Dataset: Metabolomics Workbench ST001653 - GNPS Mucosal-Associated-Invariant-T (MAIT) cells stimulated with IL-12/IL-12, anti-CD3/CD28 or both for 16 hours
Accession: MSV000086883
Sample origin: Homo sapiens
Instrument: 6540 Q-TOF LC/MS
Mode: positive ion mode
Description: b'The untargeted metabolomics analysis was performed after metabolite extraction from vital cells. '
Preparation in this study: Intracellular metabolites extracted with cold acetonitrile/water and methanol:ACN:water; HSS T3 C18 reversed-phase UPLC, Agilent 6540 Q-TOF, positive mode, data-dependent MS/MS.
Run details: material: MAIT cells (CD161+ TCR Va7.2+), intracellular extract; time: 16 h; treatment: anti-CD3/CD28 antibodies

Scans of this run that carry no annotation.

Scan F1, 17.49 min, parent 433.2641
over 25%	262.2128, 307.2708, 365.2757, 366.2767, 379.1733, 380.1729, 433.2632
5 to 25%	83.0735, 86.0941, 123.0391, 126.0542, 132.0908, 147.9092, 152.0447, 160.9671, 217.0996, 240.9043, 240.9998, 249.0402, 261.1541, 263.2165, 263.3006, 277.1796, 279.0005, 296.3332, 319.1273, 332.2585, 345.1655, 366.0350, 366.3328, 366.9828, 367.2786, 372.1984, 402.2322, 403.2366, 417.1869

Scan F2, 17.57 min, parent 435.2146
over 25%	83.0492, 90.9760, 123.0413, 137.0317, 152.0158, 194.0859, 221.1358, 265.1444, 276.9452, 286.1097, 322.8833, 326.2328, 337.1371, 379.1756
5 to 25%	81.0618, 96.9281, 130.1579, 188.9018, 189.0844, 260.9743, 266.9178, 270.9524, 296.2437, 301.8405, 319.1389, 405.1294, 405.2579

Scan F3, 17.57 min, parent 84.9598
over 25%	79.9432, 84.9610

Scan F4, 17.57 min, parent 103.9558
over 25%	60.0791, 62.9277, 86.9699
5 to 25%	62.9814, 77.0382

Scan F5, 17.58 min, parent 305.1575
over 25%	305.1573
5 to 25%	124.0873, 172.9425, 184.8687, 225.1782, 260.1629
up to 5%	110.0042, 111.1346, 116.0531, 124.1136, 133.1011, 165.1846, 172.9895, 219.8633, 225.2309, 250.0451, 260.2297, 265.0405, 275.1251, 277.1400

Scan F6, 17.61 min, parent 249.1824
over 25%	104.1067, 162.0770, 165.0440, 174.0935, 196.0603, 217.2741
5 to 25%	174.1222, 232.2596, 233.0612
up to 5%	165.1011, 232.2773, 234.1767

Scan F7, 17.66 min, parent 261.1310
over 25%	261.1302
5 to 25%	67.0566, 80.0492, 90.9782, 100.0464, 124.9217, 202.8904
up to 5%	62.9829, 64.9753, 124.9522, 142.8409, 174.0967, 195.2065, 216.9222

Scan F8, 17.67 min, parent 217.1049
over 25%	82.9431, 127.0064, 155.0698, 217.1025
5 to 25%	119.0840, 161.1334, 162.0677, 208.1155
up to 5%	80.9486, 127.0685

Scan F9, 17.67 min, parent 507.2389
over 25%	313.1256, 507.2447
5 to 25%	82.9429, 91.0647, 184.9769, 189.8932, 220.9342, 286.3518, 305.9179, 307.3826, 309.2321, 326.9013, 338.7914, 339.8488, 364.2181, 372.8732, 373.8639, 397.9814, 404.7958, 422.7801, 450.2872, 475.2288, 480.3014
up to 5%	216.9210, 303.9040, 304.9041, 373.0072, 415.7465

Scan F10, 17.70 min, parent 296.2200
over 25%	69.0335, 180.1099, 211.8690, 280.2628, 296.2191
5 to 25%	112.9874, 163.0710, 170.9270, 221.1745, 233.8078, 260.9767, 264.1935, 279.0819
up to 5%	99.0938, 151.1332, 170.9547, 180.1535, 194.1261, 211.0231, 211.9119, 211.9327, 279.1321, 280.3185

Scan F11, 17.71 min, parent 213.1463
over 25%	71.0849, 80.9488, 197.0820, 197.1174
5 to 25%	71.0988, 80.9735, 81.0680, 139.1357, 182.1496, 208.1914

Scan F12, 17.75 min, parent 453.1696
over 25%	453.1691
up to 5%	207.0974, 210.1199, 294.1653, 307.1835, 316.9031, 417.2599, 438.1684, 444.0804

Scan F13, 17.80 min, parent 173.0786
over 25%	101.9371, 161.9938
5 to 25%	99.0414, 99.1043, 101.9645
up to 5%	101.9835

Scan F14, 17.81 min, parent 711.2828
over 25%	711.2796
5 to 25%	695.3364
up to 5%	107.9670, 123.0449, 244.3016, 280.2617, 289.2794, 294.2390, 359.9154, 422.8127, 438.0345, 442.8626, 450.8870, 500.9869, 518.7045, 540.2880, 577.1686, 597.7040, 599.1167, 622.6468, 643.9630, 649.7589, 653.9811, 654.4485, 665.7368, 695.4586

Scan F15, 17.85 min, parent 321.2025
over 25%	321.2047
5 to 25%	72.0799, 145.0150, 189.0438, 219.1232, 224.0804, 260.1724, 277.0916
up to 5%	145.1365, 148.0343, 161.0274, 180.8699, 207.9750, 219.1702, 219.2065, 233.1687, 250.1357, 260.2248, 279.7493

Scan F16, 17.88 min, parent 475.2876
over 25%	475.2873
5 to 25%	60.0808, 61.0839, 281.1315, 342.1361, 381.2207, 442.7990
up to 5%	67.0225, 83.0481, 127.0748, 139.0342, 195.0354, 203.0793, 220.9296, 251.1247, 266.9407, 272.9387, 278.8946, 303.2315, 331.1693, 357.2034, 371.7946, 376.8891, 385.9918, 417.2375, 433.1504, 444.2428, 445.7954

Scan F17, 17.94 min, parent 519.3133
over 25%	519.3141
5 to 25%	90.9754, 158.9606, 177.1157, 193.1193, 215.0880, 327.9394, 386.8376, 486.2547
up to 5%	129.0938, 177.0533, 202.0604, 215.1194, 238.0777, 265.9524, 284.3481, 290.9735, 292.2000, 325.2281, 330.3716, 349.1855, 351.3930, 370.9756, 404.2285, 404.8372, 405.7094, 406.1894, 435.4958, 446.7940, 453.1916, 478.2213

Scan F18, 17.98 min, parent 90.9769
over 25%	64.1906, 69.5931, 88.9373

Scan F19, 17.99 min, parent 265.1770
over 25%	112.0059, 147.0791, 148.0819, 176.9628, 265.1790
5 to 25%	93.0220, 112.0277, 176.9947, 212.9570, 256.1148
up to 5%	112.0608, 147.1009

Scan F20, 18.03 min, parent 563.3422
over 25%	563.3425
5 to 25%	226.9512
up to 5%	194.1261, 226.9903, 228.1138, 300.8870, 317.0660, 322.8889, 349.1996, 360.9267, 369.9411, 382.8347, 395.4493, 403.7540, 421.0590, 421.2079, 428.9417, 436.8600, 469.1206, 475.3423, 494.9529, 506.2653, 507.1776, 528.3522, 552.6893, 560.9311

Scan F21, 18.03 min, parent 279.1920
over 25%	67.0526, 72.0794, 80.9462, 82.9433, 90.9153, 163.1107, 164.0727, 207.1017
5 to 25%	78.9156, 90.9373, 163.1348, 163.1843, 208.1010, 254.8983
up to 5%	72.1054, 80.9702, 82.9746

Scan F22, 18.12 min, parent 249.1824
over 25%	97.0274, 116.0600, 125.0611, 149.0225, 173.0491
5 to 25%	97.0445, 148.9160, 173.0748
up to 5%	149.0567

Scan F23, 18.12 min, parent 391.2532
over 25%	64.9776, 83.0868, 95.0865, 123.0423, 126.0524, 149.0245, 199.1172, 266.9592, 277.1390, 345.2015, 361.2346, 362.2350, 376.2497
5 to 25%	83.1171, 85.0657, 145.9799, 149.0797, 182.1506, 251.1242, 290.8376, 296.3271, 317.1822, 320.0854, 324.6679, 326.2029, 345.2426, 347.1427, 351.1544, 359.2157, 361.4360, 373.2303, 376.6732, 376.8416, 385.0042

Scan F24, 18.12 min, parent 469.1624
over 25%	123.0389, 129.9863, 177.1097, 214.9191, 256.1220, 265.9668, 270.8401, 274.0668, 300.1568, 315.1632, 334.8786, 363.3047, 438.2190
5 to 25%	191.0648, 207.0947, 220.1087, 247.1597, 266.0148, 337.7067, 345.1536, 403.8244, 438.2387, 459.2637

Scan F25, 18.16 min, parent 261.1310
over 25%	261.1314
5 to 25%	80.0480, 90.9784, 140.0682, 149.0206
up to 5%	64.9746, 71.0845, 84.9580, 89.0577, 102.0733, 121.9849, 135.1139, 163.1251, 217.9990, 227.1751, 227.2218, 229.1761, 233.0871

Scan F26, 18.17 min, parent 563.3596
over 25%	158.9630, 177.1130, 224.9206, 226.9482, 288.9153, 317.9007, 317.9839, 370.9417, 415.8452, 459.8288, 480.2123, 527.3372, 541.9405
5 to 25%	227.2002, 283.8768, 312.9828, 313.8016, 339.1232, 351.9416, 358.8880, 369.2553, 411.0280, 436.8412, 461.3633, 469.0835, 473.2870, 501.2248, 506.3626, 524.2468

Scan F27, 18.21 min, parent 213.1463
over 25%	93.0709, 97.9447, 99.0431, 126.9797, 140.9158
5 to 25%	99.0733, 174.8478

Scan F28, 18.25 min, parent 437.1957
over 25%	437.1921
5 to 25%	63.0426, 80.9483, 89.0577, 96.9183, 133.0837, 147.0435, 151.0714, 246.8601, 369.0923, 371.1385, 379.1444
up to 5%	81.0716, 89.0895, 159.0832, 159.8286, 167.0650, 240.1147, 265.1024, 271.1269, 280.7219, 291.3322, 334.7630, 348.8057, 367.1324, 377.3618, 379.3261, 405.2996

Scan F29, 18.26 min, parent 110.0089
over 25%	68.9820, 86.9906
5 to 25%	87.0308, 87.0445, 101.0990

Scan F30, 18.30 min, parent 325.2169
over 25%	83.0480, 85.9959, 86.0936, 86.1030, 90.9748, 91.0534, 93.0303, 108.0555, 147.0781, 172.2048, 207.8740, 219.2164, 263.1199, 284.2354, 287.0917
5 to 25%	83.0756, 86.0124, 90.9955, 105.0314, 123.0396, 251.1229, 280.0742
up to 5%	93.0587, 108.1005, 196.8596, 263.1687

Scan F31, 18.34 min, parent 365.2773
over 25%	81.0685, 126.0527, 135.0788, 240.2316, 248.1954, 263.2150, 289.1712, 307.2741, 308.2675, 335.2182, 365.2728
5 to 25%	142.9400, 174.1297, 185.0433, 189.0403, 203.0535, 228.9308, 232.0516, 233.0688, 259.0857, 262.2149, 263.2487, 270.0893, 284.2610, 288.2900, 299.1139, 307.3098, 309.2395, 310.8325, 321.3971
up to 5%	126.0994, 185.0722, 241.0883, 309.1172

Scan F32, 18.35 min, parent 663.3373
over 25%	663.3344
5 to 25%	288.2861, 289.1760, 291.9617, 326.8990, 347.1456, 430.2220, 459.1622, 550.9772
up to 5%	158.9596, 272.2919, 299.7213, 350.8928, 378.1539, 391.1097, 414.8667, 426.8133, 469.5348, 495.2216, 498.7518, 512.3850, 520.4818, 526.8345, 552.6739, 575.9443, 584.3295, 621.3256

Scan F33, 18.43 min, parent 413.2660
over 25%	215.1802, 413.2690
5 to 25%	119.0874, 145.0989, 171.0031, 184.8974, 189.0162, 191.1408, 199.1496, 201.1587, 203.1793, 206.1507, 210.9061, 220.9369, 226.2483, 251.0683, 300.1128, 301.1417, 301.6937, 302.1500, 302.7824, 304.3572, 305.7378, 339.2699, 340.2665, 374.2078, 382.2590, 384.2467
up to 5%	215.2427, 304.8127, 346.9478, 347.9643

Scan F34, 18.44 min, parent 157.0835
over 25%	72.9356, 72.9851, 96.9597
5 to 25%	61.0501

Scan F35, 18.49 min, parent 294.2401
over 25%	80.9476, 90.9776, 214.9142, 221.1590, 294.2408
5 to 25%	96.9199, 133.0627, 158.9594, 186.0846, 204.1811, 220.8705, 246.0704, 250.2444, 266.2191
up to 5%	74.0593, 91.0163, 107.1179, 215.2509

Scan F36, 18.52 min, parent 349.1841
over 25%	349.1823
5 to 25%	80.9487, 90.9750, 107.0481, 110.0549, 142.0444, 202.1037, 221.9355, 235.0887, 248.1404, 307.1338, 310.2374
up to 5%	65.9003, 80.9647, 105.0727, 187.0773, 198.9334, 217.0318, 248.1726, 283.1755, 311.2403, 311.6610, 319.2177, 320.2867, 320.3133

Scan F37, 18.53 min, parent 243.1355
over 25%	69.0706, 130.8890, 243.1375
5 to 25%	69.0923, 190.7858, 226.2419, 237.8016
up to 5%	158.9723

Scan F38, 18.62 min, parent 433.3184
over 25%	278.1413, 388.1072, 433.3164
5 to 25%	80.9458, 87.0439, 137.0579, 191.1052, 201.1591, 264.1266, 294.1733, 313.8250, 317.1696, 345.2369, 367.1891, 379.1745, 385.2558, 388.3489, 404.3135, 415.2996, 416.2447, 419.3586
up to 5%	117.1443, 237.2309, 275.2736, 277.0087, 323.1831, 335.0977, 377.2265, 388.1703, 388.9493, 405.0124, 419.0938

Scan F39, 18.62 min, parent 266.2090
over 25%	80.9457, 123.1001, 129.9833, 179.1059, 250.1786, 251.2124
5 to 25%	81.1056, 85.9992, 97.9402, 97.9509, 130.0072, 136.8436, 211.9986
up to 5%	123.1654, 130.0348, 179.1615, 182.2293, 250.3156

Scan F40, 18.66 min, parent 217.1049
over 25%	80.9478, 128.0825, 142.0608, 143.0717, 177.1213, 217.1033
5 to 25%	80.9741, 136.0169, 143.1611, 147.9978, 213.8210
